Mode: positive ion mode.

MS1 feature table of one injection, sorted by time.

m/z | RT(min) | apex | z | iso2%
595.598 | 16.22 | 3.7e1 | - | -
672.645 | 16.22 | 2.6e1 | - | -
583.612 | 16.22 | 2.3e1 | - | -
718.733 | 16.22 | 1.9e1 | - | -
704.721 | 16.22 | 1.8e1 | - | -
715.208 | 16.22 | 1.8e1 | - | -
928.260 | 16.22 | 1.3e1 | - | -
129.998 | 16.22 | 7.1e0 | - | -
143.965 | 16.23 | 4.4e1 | - | -
522.508 | 16.23 | 3.2e1 | - | -
605.594 | 16.23 | 3.1e1 | - | -
512.530 | 16.23 | 2.6e1 | - | -
671.625 | 16.23 | 1.6e1 | - | -
525.549 | 16.23 | 1.4e1 | - | -
509.490 | 16.23 | 1.2e1 | - | -
560.527 | 16.24 | 3.2e1 | - | -
406.342 | 16.24 | 2.4e1 | - | -
217.114 | 16.24 | 1.5e1 | - | -
149.027 | 16.24 | 1.5e1 | - | -
634.642 | 16.24 | 4.7e1 | - | -
632.627 | 16.24 | 4.6e1 | - | -
113.021 | 16.24 | 2.1e1 | - | -
101.510 | 16.24 | 7.1e0 | - | -
642.587 | 16.25 | 2.8e1 | - | -
570.597 | 16.25 | 2.0e1 | - | -
141.968 | 16.26 | 4.8e1 | - | -
182.195 | 16.26 | 2.0e1 | - | -
498.522 | 16.26 | 2.0e1 | - | -
659.641 | 16.26 | 1.9e1 | - | -
146.988 | 16.27 | 4.6e1 | - | -
538.539 | 16.27 | 4.1e1 | - | -
603.571 | 16.27 | 3.6e1 | - | -
676.671 | 16.27 | 3.1e1 | - | -
656.620 | 16.27 | 2.9e1 | - | -
547.495 | 16.27 | 1.9e1 | - | -
518.483 | 16.27 | 1.3e1 | - | -
577.544 | 16.28 | 2.9e1 | - | -
579.566 | 16.28 | 2.8e1 | - | -
672.665 | 16.28 | 2.6e1 | - | -
521.489 | 16.28 | 1.6e1 | - | -
687.663 | 16.28 | 1.6e1 | - | -
142.998 | 16.28 | 1.2e1 | - | -
101.013 | 16.28 | 6.1e0 | - | -
644.619 | 16.29 | 3.7e1 | - | -
524.530 | 16.29 | 3.5e1 | - | -
534.519 | 16.29 | 2.2e1 | - | -
113.017 | 16.29 | 1.2e1 | - | -
646.638 | 16.30 | 4.2e1 | - | -
602.573 | 16.30 | 4.1e1 | - | -
526.536 | 16.30 | 3.1e1 | - | -
482.474 | 16.30 | 1.8e1 | - | -
145.962 | 16.30 | 1.6e1 | - | -
654.604 | 16.30 | 1.3e1 | - | -
331.224 | 16.30 | 9.5e0 | - | -
138.985 | 16.30 | 8.1e0 | - | -
624.646 | 16.30 | 3.9e1 | - | -
551.547 | 16.30 | 3.4e1 | - | -
184.990 | 16.30 | 3.3e1 | - | -
605.586 | 16.30 | 3.2e1 | - | -
560.508 | 16.30 | 2.2e1 | - | -
509.495 | 16.30 | 1.9e1 | - | -
149.032 | 16.30 | 1.5e1 | - | -
571.500 | 16.30 | 1.4e1 | - | -
638.663 | 16.31 | 3.9e1 | - | -
619.599 | 16.31 | 3.6e1 | - | -
143.967 | 16.31 | 3.0e1 | - | -
141.002 | 16.31 | 2.9e1 | - | -
565.564 | 16.31 | 2.6e1 | - | -
599.540 | 16.31 | 2.2e1 | - | -
499.514 | 16.31 | 1.3e1 | - | -
393.307 | 16.31 | 8.1e0 | - | -
567.575 | 16.32 | 3.7e1 | - | -
102.133 | 16.32 | 3.5e1 | - | -
660.657 | 16.32 | 3.5e1 | - | -
614.554 | 16.32 | 3.1e1 | - | -
406.331 | 16.32 | 2.4e1 | - | -
718.728 | 16.32 | 2.1e1 | - | -
105.959 | 16.32 | 1.2e1 | - | -
725.684 | 16.32 | 6.1e0 | - | -
550.537 | 16.33 | 4.2e1 | - | -
610.630 | 16.33 | 3.7e1 | - | -
103.962 | 16.33 | 3.1e1 | - | -
522.517 | 16.33 | 2.6e1 | - | -
714.676 | 16.33 | 1.4e1 | - | -
500.530 | 16.33 | 9.1e0 | - | -
562.543 | 16.34 | 4.1e1 | - | -
674.664 | 16.34 | 2.9e1 | - | -
539.548 | 16.34 | 2.5e1 | - | -
597.612 | 16.34 | 2.3e1 | - | -
215.142 | 16.34 | 2.1e1 | - | -
382.332 | 16.34 | 6.1e0 | - | -
607.598 | 16.35 | 3.2e1 | - | -
512.528 | 16.35 | 2.5e1 | - | -
535.513 | 16.35 | 1.9e1 | - | -
514.547 | 16.35 | 1.6e1 | - | -
627.579 | 16.35 | 1.6e1 | - | -
604.592 | 16.35 | 4.0e1 | - | -
646.625 | 16.35 | 3.9e1 | - | -
609.623 | 16.35 | 3.6e1 | - | -
658.639 | 16.35 | 2.6e1 | - | -
686.660 | 16.35 | 2.1e1 | - | -
643.597 | 16.35 | 2.0e1 | - | -
927.259 | 16.35 | 1.6e1 | - | -
754.746 | 16.35 | 6.1e0 | - | -
582.597 | 16.36 | 4.6e1 | - | -
102.129 | 16.36 | 3.0e1 | - | -
623.644 | 16.36 | 2.9e1 | - | -
575.538 | 16.36 | 2.5e1 | - | -
496.496 | 16.36 | 2.4e1 | - | -
157.087 | 16.36 | 1.3e1 | - | -
142.100 | 16.36 | 8.1e0 | - | -
146.986 | 16.37 | 4.6e1 | - | -
243.894 | 16.37 | 3.0e1 | - | -
365.127 | 16.37 | 1.4e1 | - | -
102.096 | 16.37 | 1.2e1 | - | -
616.593 | 16.38 | 4.1e1 | - | -
638.235 | 16.38 | 2.3e1 | - | -
556.588 | 16.38 | 1.8e1 | - | -
676.671 | 16.39 | 3.8e1 | - | -
633.628 | 16.39 | 2.7e1 | - | -
186.984 | 16.39 | 2.4e1 | - | -
224.001 | 16.39 | 1.9e1 | - | -
687.674 | 16.39 | 1.8e1 | - | -
170.103 | 16.39 | 1.3e1 | - | -
101.511 | 16.39 | 6.1e0 | - | -
562.535 | 16.40 | 3.9e1 | - | -
548.517 | 16.40 | 3.1e1 | - | -
591.574 | 16.40 | 3.1e1 | - | -
624.211 | 16.40 | 3.0e1 | - | -
603.558 | 16.40 | 2.8e1 | - | -
576.561 | 16.40 | 4.5e1 | - | -
636.657 | 16.40 | 4.3e1 | - | -
624.632 | 16.40 | 3.7e1 | - | -
672.658 | 16.40 | 2.4e1 | - | -
721.384 | 16.40 | 2.3e1 | - | -
631.600 | 16.40 | 2.1e1 | - | -
654.617 | 16.40 | 2.0e1 | - | -
173.089 | 16.40 | 1.2e1 | - | -
669.663 | 16.40 | 1.1e1 | - | -
650.662 | 16.41 | 3.8e1 | - | -
525.528 | 16.41 | 2.5e1 | - | -
542.573 | 16.41 | 2.2e1 | - | -
587.533 | 16.41 | 2.1e1 | - | -
649.641 | 16.41 | 2.0e1 | - | -
601.556 | 16.41 | 1.8e1 | - | -
701.663 | 16.41 | 1.6e1 | - | -
470.477 | 16.41 | 1.2e1 | - | -
124.092 | 16.41 | 1.0e1 | - | -
184.993 | 16.42 | 3.1e1 | - | -
574.549 | 16.42 | 2.6e1 | - | -
563.537 | 16.42 | 2.3e1 | - | -
102.077 | 16.42 | 1.4e1 | - | -
142.095 | 16.42 | 9.1e0 | - | -
522.511 | 16.43 | 2.7e1 | - | -
520.500 | 16.43 | 1.9e1 | - | -
171.153 | 16.43 | 1.6e1 | - | -
696.676 | 16.43 | 1.5e1 | - | -
541.558 | 16.43 | 1.5e1 | - | -
927.238 | 16.43 | 1.2e1 | - | -
590.571 | 16.44 | 4.7e1 | - | -
618.613 | 16.44 | 4.3e1 | - | -
680.693 | 16.44 | 2.4e1 | - | -
595.610 | 16.45 | 3.7e1 | - | -
548.519 | 16.45 | 3.5e1 | - | -
593.592 | 16.45 | 3.2e1 | - | -
565.558 | 16.45 | 3.1e1 | - | -
591.563 | 16.45 | 2.9e1 | - | -
682.650 | 16.45 | 1.5e1 | - | -
516.448 | 16.45 | 7.1e0 | - | -
139.993 | 16.46 | 3.1e1 | - | -
690.684 | 16.46 | 3.1e1 | - | -
675.662 | 16.46 | 2.5e1 | - | -
553.570 | 16.46 | 2.4e1 | - | -
149.030 | 16.46 | 1.9e1 | - | -
136.029 | 16.46 | 1.3e1 | - | -
639.216 | 16.46 | 1.2e1 | - | -
513.521 | 16.46 | 8.1e0 | - | -
581.592 | 16.46 | 4.3e1 | - | -
538.537 | 16.46 | 3.6e1 | - | -
636.646 | 16.46 | 3.5e1 | - | -
662.675 | 16.46 | 3.3e1 | - | -
674.668 | 16.46 | 2.6e1 | - | -
677.563 | 16.46 | 1.4e1 | - | -
494.494 | 16.46 | 1.4e1 | - | -
141.994 | 16.46 | 1.4e1 | - | -
142.104 | 16.46 | 1.1e1 | - | -
273.178 | 16.47 | 3.3e1 | - | -
532.487 | 16.47 | 1.7e1 | - | -
102.098 | 16.47 | 1.2e1 | - | -
614.182 | 16.47 | 1.2e1 | - | -
129.996 | 16.47 | 9.1e0 | - | -
473.397 | 16.47 | 8.1e0 | - | -
596.620 | 16.48 | 3.9e1 | - | -
652.679 | 16.48 | 2.7e1 | - | -
628.592 | 16.48 | 2.3e1 | - | -
670.642 | 16.48 | 2.2e1 | - | -
626.224 | 16.48 | 1.0e1 | - | -
607.593 | 16.49 | 3.8e1 | - | -
644.621 | 16.49 | 3.2e1 | - | -
678.683 | 16.49 | 2.7e1 | - | -
715.205 | 16.49 | 2.3e1 | - | -
673.639 | 16.49 | 1.6e1 | - | -
157.090 | 16.49 | 1.0e1 | - | -
531.448 | 16.49 | 9.1e0 | - | -
102.131 | 16.50 | 4.2e1 | - | -
243.894 | 16.50 | 2.0e1 | - | -
339.359 | 16.50 | 1.7e1 | - | -
705.714 | 16.50 | 1.5e1 | - | -
182.202 | 16.51 | 3.5e1 | - | -
533.481 | 16.51 | 1.3e1 | - | -
171.155 | 16.51 | 1.2e1 | - | -
620.617 | 16.51 | 4.7e1 | - | -
634.643 | 16.51 | 4.4e1 | - | -
536.525 | 16.51 | 3.7e1 | - | -
509.499 | 16.51 | 1.8e1 | - | -
700.710 | 16.51 | 1.4e1 | - | -
105.964 | 16.51 | 1.1e1 | - | -
645.613 | 16.52 | 3.0e1 | - | -
549.514 | 16.52 | 2.7e1 | - | -
324.334 | 16.52 | 2.6e1 | - | -
103.960 | 16.52 | 2.3e1 | - | -
539.537 | 16.52 | 2.1e1 | - | -
732.746 | 16.52 | 1.1e1 | - | -
542.443 | 16.52 | 7.8e0 | - | -
656.583 | 16.53 | 2.9e1 | - | -
692.711 | 16.53 | 2.1e1 | - | -
613.564 | 16.53 | 1.5e1 | - | -
483.442 | 16.53 | 8.1e0 | - | -
594.607 | 16.54 | 4.8e1 | - | -
582.599 | 16.54 | 4.5e1 | - | -
146.987 | 16.54 | 4.3e1 | - | -
591.581 | 16.54 | 3.0e1 | - | -
547.510 | 16.54 | 1.4e1 | - | -
646.635 | 16.55 | 3.2e1 | - | -
603.577 | 16.55 | 2.6e1 | - | -
112.519 | 16.55 | 7.1e0 | - | -
664.671 | 16.56 | 3.1e1 | - | -
658.634 | 16.56 | 1.9e1 | - | -
597.610 | 16.56 | 1.6e1 | - | -
492.470 | 16.56 | 1.1e1 | - | -
635.635 | 16.57 | 2.4e1 | - | -
553.569 | 16.57 | 2.0e1 | - | -
494.486 | 16.57 | 1.3e1 | - | -
616.597 | 16.57 | 3.6e1 | - | -
558.507 | 16.57 | 1.8e1 | - | -
526.431 | 16.57 | 1.3e1 | - | -
724.659 | 16.57 | 1.3e1 | - | -
552.550 | 16.58 | 4.7e1 | - | -
554.572 | 16.58 | 3.9e1 | 1 | -
581.588 | 16.58 | 2.8e1 | - | -
512.527 | 16.58 | 2.6e1 | - | -
675.659 | 16.58 | 2.3e1 | - | -
215.130 | 16.58 | 1.4e1 | - | -
632.618 | 16.59 | 3.9e1 | - | -
182.195 | 16.59 | 3.2e1 | - | -
170.101 | 16.59 | 1.5e1 | - | -
766.717 | 16.59 | 8.1e0 | - | -
149.935 | 16.59 | 7.8e0 | - | -
538.540 | 16.60 | 4.5e1 | - | -
514.574 | 16.60 | 9.1e0 | - | -
676.674 | 16.61 | 3.4e1 | - | -
654.620 | 16.61 | 3.3e1 | - | -
633.611 | 16.61 | 2.5e1 | - | -
628.588 | 16.61 | 2.4e1 | - | -
560.540 | 16.61 | 1.6e1 | - | -
636.644 | 16.62 | 4.7e1 | - | -
688.675 | 16.62 | 2.2e1 | - | -
556.593 | 16.62 | 2.0e1 | - | -
722.716 | 16.62 | 1.2e1 | - | -
566.571 | 16.62 | 4.8e1 | - | -
604.585 | 16.62 | 4.5e1 | - | -
595.612 | 16.62 | 2.8e1 | - | -
510.525 | 16.62 | 2.7e1 | - | -
619.594 | 16.62 | 2.5e1 | - | -
265.972 | 16.62 | 1.4e1 | - | -
102.131 | 16.63 | 4.7e1 | - | -
673.660 | 16.63 | 1.6e1 | - | -
527.547 | 16.64 | 1.1e1 | - | -
171.151 | 16.64 | 9.1e0 | - | -
301.147 | 16.64 | 8.1e0 | - | -
634.634 | 16.65 | 4.7e1 | - | -
578.575 | 16.65 | 4.3e1 | 1 | -
554.560 | 16.65 | 3.4e1 | - | -
537.524 | 16.65 | 2.0e1 | - | -
124.089 | 16.65 | 1.1e1 | - | -
186.153 | 16.65 | 7.1e0 | - | -
167.038 | 16.66 | 4.6e1 | - | -
590.573 | 16.66 | 3.7e1 | - | -
634.646 | 16.66 | 3.4e1 | - | -
674.669 | 16.66 | 2.9e1 | - | -
646.649 | 16.66 | 2.9e1 | - | -
565.554 | 16.66 | 2.6e1 | - | -
510.516 | 16.66 | 2.3e1 | - | -
102.095 | 16.66 | 1.6e1 | - | -
406.352 | 16.66 | 1.4e1 | - | -
619.463 | 16.66 | 1.4e1 | - | -
509.506 | 16.66 | 1.0e1 | - | -
576.551 | 16.67 | 3.7e1 | - | -
656.620 | 16.67 | 2.5e1 | - | -
571.608 | 16.67 | 1.5e1 | - | -
530.469 | 16.67 | 1.2e1 | - | -
592.575 | 16.68 | 4.1e1 | - | -
783.587 | 16.68 | 3.3e1 | - | -
616.580 | 16.68 | 3.1e1 | - | -
636.652 | 16.68 | 3.1e1 | - | -
663.670 | 16.68 | 2.7e1 | - | -
524.519 | 16.68 | 2.5e1 | - | -
651.659 | 16.68 | 2.3e1 | - | -
508.488 | 16.68 | 2.1e1 | - | -
436.345 | 16.68 | 2.8e1 | - | -
661.646 | 16.68 | 2.0e1 | - | -
517.319 | 16.68 | 1.2e1 | - | -
141.009 | 16.68 | 7.1e0 | - | -
618.593 | 16.69 | 3.8e1 | - | -
577.561 | 16.69 | 2.4e1 | - | -
589.542 | 16.69 | 2.4e1 | - | -
633.599 | 16.69 | 2.2e1 | - | -
587.534 | 16.69 | 1.5e1 | - | -
606.600 | 16.70 | 4.5e1 | - | -
716.710 | 16.70 | 1.8e1 | - | -
927.247 | 16.70 | 1.5e1 | - | -
562.544 | 16.71 | 3.5e1 | - | -
548.521 | 16.71 | 2.8e1 | - | -
182.195 | 16.71 | 2.6e1 | - | -
617.584 | 16.71 | 2.3e1 | - | -
594.479 | 16.71 | 1.2e1 | - | -
149.939 | 16.71 | 6.1e0 | - | -
576.560 | 16.72 | 3.5e1 | - | -
603.574 | 16.72 | 3.0e1 | - | -
652.677 | 16.72 | 3.0e1 | - | -
522.513 | 16.72 | 2.6e1 | - | -
574.526 | 16.72 | 2.2e1 | - | -
544.500 | 16.72 | 2.0e1 | - | -
709.660 | 16.72 | 1.0e1 | - | -
514.440 | 16.72 | 6.1e0 | - | -
581.589 | 16.73 | 3.2e1 | - | -
692.713 | 16.73 | 2.9e1 | - | -
273.177 | 16.73 | 2.9e1 | - | -
609.616 | 16.73 | 2.9e1 | - | -
537.517 | 16.73 | 2.0e1 | - | -
541.584 | 16.73 | 1.1e1 | - | -
468.460 | 16.73 | 9.6e0 | - | -
504.456 | 16.73 | 7.3e0 | - | -
634.624 | 16.73 | 4.8e1 | - | -
596.615 | 16.73 | 3.9e1 | - | -
650.665 | 16.73 | 3.7e1 | - | -
616.590 | 16.73 | 3.6e1 | - | -
605.571 | 16.73 | 3.3e1 | - | -
645.613 | 16.73 | 3.0e1 | - | -
217.114 | 16.73 | 2.2e1 | - | -
597.632 | 16.73 | 1.6e1 | - | -
699.680 | 16.73 | 1.2e1 | - | -
550.544 | 16.74 | 3.9e1 | - | -
406.342 | 16.74 | 2.1e1 | - | -
710.679 | 16.74 | 1.4e1 | - | -
583.505 | 16.74 | 1.1e1 | - | -
500.512 | 16.74 | 9.1e0 | - | -
503.441 | 16.74 | 7.1e0 | - | -
672.651 | 16.75 | 2.7e1 | - | -
650.652 | 16.76 | 4.3e1 | - | -
568.584 | 16.76 | 4.2e1 | - | -
644.604 | 16.76 | 3.0e1 | - | -
551.526 | 16.76 | 2.4e1 | - | -
560.516 | 16.76 | 2.3e1 | - | -
482.496 | 16.76 | 1.6e1 | - | -
158.966 | 16.76 | 1.0e1 | - | -
676.664 | 16.77 | 3.0e1 | - | -
553.554 | 16.77 | 2.7e1 | - | -
649.645 | 16.77 | 2.2e1 | - | -
539.524 | 16.77 | 1.5e1 | - | -
129.991 | 16.77 | 1.3e1 | - | -
226.959 | 16.77 | 9.1e0 | - | -
618.593 | 16.78 | 4.4e1 | - | -
536.523 | 16.78 | 3.5e1 | - | -
690.696 | 16.78 | 2.7e1 | - | -
565.208 | 16.78 | 1.0e1 | - | -
754.759 | 16.78 | 5.1e0 | - | -
579.575 | 16.79 | 4.0e1 | - | -
574.539 | 16.79 | 3.1e1 | - | -
603.583 | 16.79 | 2.7e1 | - | -
215.135 | 16.79 | 1.9e1 | - | -
484.490 | 16.79 | 1.8e1 | - | -
532.499 | 16.79 | 1.7e1 | - | -
371.325 | 16.79 | 1.5e1 | - | -
928.270 | 16.79 | 9.1e0 | - | -
273.172 | 16.79 | 3.5e1 | - | -
538.538 | 16.79 | 3.4e1 | - | -
524.535 | 16.79 | 2.6e1 | - | -
537.523 | 16.79 | 2.2e1 | - | -
552.191 | 16.79 | 1.6e1 | - | -
518.482 | 16.79 | 1.1e1 | - | -
315.188 | 16.79 | 8.1e0 | - | -
541.133 | 16.80 | 4.7e1 | 1 | -
619.593 | 16.80 | 3.4e1 | - | -
595.594 | 16.80 | 3.4e1 | - | -
661.638 | 16.80 | 2.5e1 | - | -
624.649 | 16.81 | 4.7e1 | - | -
602.575 | 16.81 | 3.0e1 | - | -
642.608 | 16.81 | 2.4e1 | - | -
571.501 | 16.81 | 1.7e1 | - | -
